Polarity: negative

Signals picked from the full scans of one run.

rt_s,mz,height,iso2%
1082,860.547,1.7e1,-
1083,137.011,5.1e1,-
1083,673.627,3.3e1,-
1083,655.660,2.7e1,-
1083,639.655,2.7e1,-
1083,641.647,1.9e1,-
1083,979.473,1.4e1,-
1083,608.663,1.1e1,-
1083,422.792,3.6e1,-
1083,732.625,2.1e1,-
1083,264.873,1.9e1,-
1084,566.704,3.6e1,-
1084,100.954,2.3e1,-
1084,215.871,1.8e1,-
1084,303.874,1.4e1,-
1084,615.716,5.9e1,-
1084,761.632,2.4e1,-
1084,504.733,1.7e1,-
1084,708.623,1.3e1,-
1084,841.547,1.1e1,-
1085,730.577,2.5e1,-
1085,617.691,2.3e1,-
1085,727.602,1.9e1,-
1085,454.782,1.8e1,-
1085,421.799,2.6e1,-
1085,569.716,1.9e1,-
1085,317.805,1.3e1,-
1086,336.802,3.4e1,-
1086,757.575,2.4e1,-
1086,726.591,2.3e1,-
1086,117.934,1.3e1,-
1086,435.730,2.9e1,-
1086,760.598,1.8e1,-
1086,177.870,9.1e0,-
1087,408.786,4.3e1,-
1087,377.811,2.2e1,-
1087,380.792,2.2e1,-
1087,459.757,2.1e1,-
1087,482.798,1.8e1,-
1087,542.718,1.5e1,-
1087,130.891,1.5e1,-
1087,481.716,1.5e1,-
1087,675.636,1.3e1,-
1087,423.789,1.3e1,-
1087,858.514,7.1e0,-
1087,524.705,1.0e1,-
1088,714.628,1.9e1,-
1088,147.940,1.4e1,-
1088,659.662,1.1e1,-
1088,101.944,1.8e1,-
1088,562.714,9.1e0,-
1089,332.802,1.7e1,-
1089,804.579,9.1e0,-
1089,636.665,6.4e0,-
1090,755.589,1.1e1,-
1090,190.878,1.7e1,-
1090,728.637,1.3e1,-
1090,230.872,1.2e1,-
1091,191.935,1.0e1,-
1091,350.823,1.0e1,-
1091,632.675,7.4e0,-
1091,424.795,3.7e1,-
1091,609.635,1.8e1,-
1091,504.732,1.1e1,-
1091,288.810,6.1e0,-
1092,671.657,2.8e1,-
1092,196.890,1.1e1,-
1092,457.757,1.0e1,-
1092,670.633,9.1e0,-
1092,178.985,8.9e0,-
1092,118.997,7.0e0,-
1092,158.898,6.1e0,-
1092,537.712,2.1e1,-
1092,576.693,1.3e1,-
1092,295.830,5.1e0,-
1093,145.877,1.1e1,-
1093,693.569,7.1e0,-
1093,641.638,6.1e0,-
1094,103.925,3.1e1,-
1094,117.934,8.1e0,-
1094,118.954,5.1e0,-
1095,105.938,1.2e1,-
1095,459.750,1.2e1,-
1095,538.727,1.0e1,-
1095,134.998,1.0e1,-
1095,158.898,6.1e0,-
1095,698.587,6.1e0,-
1096,420.794,2.7e1,-
1096,261.871,1.2e1,-
1096,730.593,6.1e0,-
1096,262.867,4.7e1,-
1096,250.837,8.1e0,-
1096,322.844,8.1e0,-
1096,543.728,7.1e0,-
1097,525.727,2.5e1,-
1097,788.568,1.3e1,-
1097,346.789,1.2e1,-
1097,144.953,1.0e1,-
1097,136.912,7.1e0,-
1097,352.856,3.3e1,-
1097,728.585,1.0e1,-
1097,718.640,7.1e0,-
1098,217.869,4.9e1,-
1098,100.956,1.2e1,-
1098,659.646,7.1e0,-
1099,101.943,7.2e0,-
1099,669.677,5.0e0,-
1100,453.787,2.8e1,-
1100,334.793,2.1e1,-
1100,101.946,1.3e1,-
1100,129.886,1.1e1,-
1100,656.659,1.0e1,-
1101,570.707,3.2e1,-
1101,673.642,7.1e0,-
1101,145.931,1.8e1,-
1101,538.720,8.1e0,-
1101,576.662,8.1e0,-
1101,147.943,7.1e0,-
1101,786.542,4.1e0,-
1102,422.789,8.1e0,-
1102,104.930,7.0e0,-
1102,368.789,4.1e0,-
1102,152.899,2.5e1,-
1102,671.642,1.5e1,-
1102,134.987,1.0e1,-
1102,156.901,7.6e0,-
1102,250.853,6.1e0,-
1103,417.769,4.3e0,-
1103,522.710,5.1e0,-
1104,150.916,1.3e1,-
1104,206.977,1.6e1,-
1104,537.715,1.1e1,-
1104,609.629,6.1e0,-
1104,245.807,5.1e0,-
1105,162.895,1.5e1,-
1105,541.701,1.3e1,-
1105,294.829,7.1e0,-
1106,182.893,7.1e0,-
1106,452.765,7.4e0,-
1106,220.847,7.2e0,-
1106,416.806,5.1e0,-
1108,162.985,1.5e1,-
1108,118.999,8.2e0,-
1108,129.885,1.3e1,-
1109,152.903,1.6e1,-
1109,206.975,2.4e1,-
1109,334.790,1.8e1,-
1109,379.794,1.1e1,-
1109,134.995,9.1e0,-
1110,562.685,6.1e0,-
1110,308.851,4.2e0,-
1110,137.012,5.8e1,-
1110,174.888,2.1e1,-
1110,186.887,5.1e0,-
1111,263.869,4.2e1,-
1111,253.844,5.5e0,-
1111,118.947,4.1e0,-
1111,151.927,6.1e0,-
1111,229.022,5.1e0,-
1112,103.925,1.8e1,-
1112,161.905,7.1e0,-
1112,100.957,6.1e0,-
1113,156.902,1.1e1,-
1113,161.897,9.1e0,-
1113,523.686,6.0e0,-
1114,162.896,1.8e1,-
1114,129.942,6.1e0,-
1114,118.996,1.0e1,-
1115,174.883,1.9e1,-
1115,263.872,2.7e1,-
1115,160.899,1.3e1,-
1115,364.798,7.5e0,-
1116,183.017,1.7e1,-
1116,176.856,6.1e0,-
1116,134.867,5.1e0,-
1116,176.848,6.1e0,-
1116,759.588,6.1e0,-
1116,235.829,5.1e0,-
1117,217.866,2.9e1,-
1117,105.939,1.0e1,-
1117,178.984,1.1e1,-
1118,541.704,8.1e0,-
1118,654.705,5.1e0,-
1118,566.719,5.1e0,-
1119,262.867,2.4e1,-
1119,456.743,5.1e0,-
1119,186.886,5.1e0,-
1119,262.861,2.2e1,-
1119,150.918,9.1e0,-
1120,129.889,7.9e0,-
1121,128.931,7.1e0,-
1121,229.031,5.1e0,-
1121,136.912,5.1e0,-
1121,129.942,4.1e0,-
1121,159.898,1.5e1,-
1122,100.935,8.8e0,-
1122,156.898,1.3e1,-
1122,456.743,5.1e0,-
1122,104.929,5.1e0,-
1122,118.941,4.1e0,-
1123,132.874,6.1e0,-
1123,176.854,5.1e0,-
1123,112.988,5.3e0,-
1124,118.994,8.1e0,-
1124,539.753,4.1e0,-
1125,262.865,2.4e1,-
1125,174.888,1.6e1,-
1125,145.935,1.5e1,-
1125,336.873,9.1e0,-
1125,387.790,6.1e0,-
1126,128.932,4.1e0,-
1126,115.921,4.1e0,-
1127,158.894,6.1e0,-
1127,334.785,5.1e0,-
1128,206.973,2.0e1,-
1129,183.021,1.9e1,-
1129,160.896,1.5e1,-
1129,100.935,8.1e0,-
1130,173.877,2.5e1,-
1130,229.032,7.0e0,-
1130,174.883,1.4e1,-
1131,104.934,4.1e0,-
1131,134.992,1.9e1,-
1132,164.899,1.1e1,-
1132,420.808,5.1e0,-
1132,178.981,1.2e1,-
1132,136.910,5.1e0,-
1132,128.936,4.1e0,-
1133,525.719,6.1e0,-
1134,162.985,2.0e1,-
1134,570.719,8.5e0,-
1134,182.905,4.1e0,-
1135,261.878,6.1e0,-
1135,145.932,1.0e1,-
1135,334.804,6.1e0,-
1135,395.824,5.1e0,-
1135,147.901,4.1e0,-
1136,134.872,6.1e0,-
1136,206.976,2.4e1,-
1136,336.863,1.2e1,-
1137,146.940,2.7e1,-
1137,160.894,1.0e1,-
1137,105.940,7.1e0,-
1138,307.863,1.7e1,-
1138,171.875,6.1e0,-
1138,379.790,1.0e1,-
1138,112.985,6.1e0,-
1138,270.845,4.1e0,-
1138,144.903,4.1e0,-
1139,218.869,2.0e1,-
1139,469.792,1.2e1,-
1140,118.996,1.1e1,-
1140,142.951,6.1e0,-
1140,146.943,2.9e1,-
1140,117.934,4.8e0,-
1141,420.785,5.1e0,-
1141,180.912,4.1e0,-
1141,152.898,9.1e0,-
1141,100.931,7.1e0,-
1142,183.019,1.9e1,-
1143,217.864,1.6e1,-
1143,134.989,1.1e1,-
1143,206.979,2.1e1,-
1143,307.861,1.6e1,-
1144,162.989,1.8e1,-
1145,424.785,8.1e0,-
1145,115.924,5.1e0,-
1145,103.925,1.7e1,-
1145,130.885,4.1e0,-
1146,162.895,1.9e1,-
1146,296.848,4.5e0,-
1147,116.931,1.9e1,-
1148,440.835,5.1e0,-
1148,104.933,5.1e0,-
1149,129.881,8.1e0,-
1149,146.883,7.1e0,-
1149,658.632,5.5e0,-
1149,128.933,5.1e0,-
1149,440.846,5.1e0,-
1149,180.904,5.1e0,-
1149,173.876,2.8e1,-
1149,118.944,4.1e0,-
1150,174.880,1.3e1,-
1150,159.895,1.3e1,-
1150,171.885,6.0e0,-
1151,145.936,1.1e1,-
1151,134.990,1.9e1,-
1152,146.896,7.1e0,-
1152,117.932,5.1e0,-
1153,218.871,1.8e1,-
1153,190.881,5.1e0,-
1153,537.726,4.1e0,-
1154,336.869,5.1e0,-
1154,210.954,5.3e0,-
1155,116.930,2.6e1,-
1155,263.871,1.4e1,-
1155,164.896,5.1e0,-
1155,190.931,2.2e1,-
1155,118.995,1.0e1,-
1155,190.876,8.1e0,-
1155,115.924,4.1e0,-
1156,173.874,1.9e1,-
1158,117.938,4.1e0,-
1159,174.965,4.1e0,-
1159,173.883,1.7e1,-
1159,103.921,1.1e1,-
1160,206.978,2.3e1,-
1161,162.892,1.6e1,-
1161,159.895,1.0e1,-
1161,137.903,5.1e0,-
1162,173.877,1.7e1,-
1162,164.898,9.1e0,-
1163,146.945,2.0e1,-
1163,305.869,5.1e0,-
1164,156.901,1.2e1,-
1165,387.789,4.1e0,-
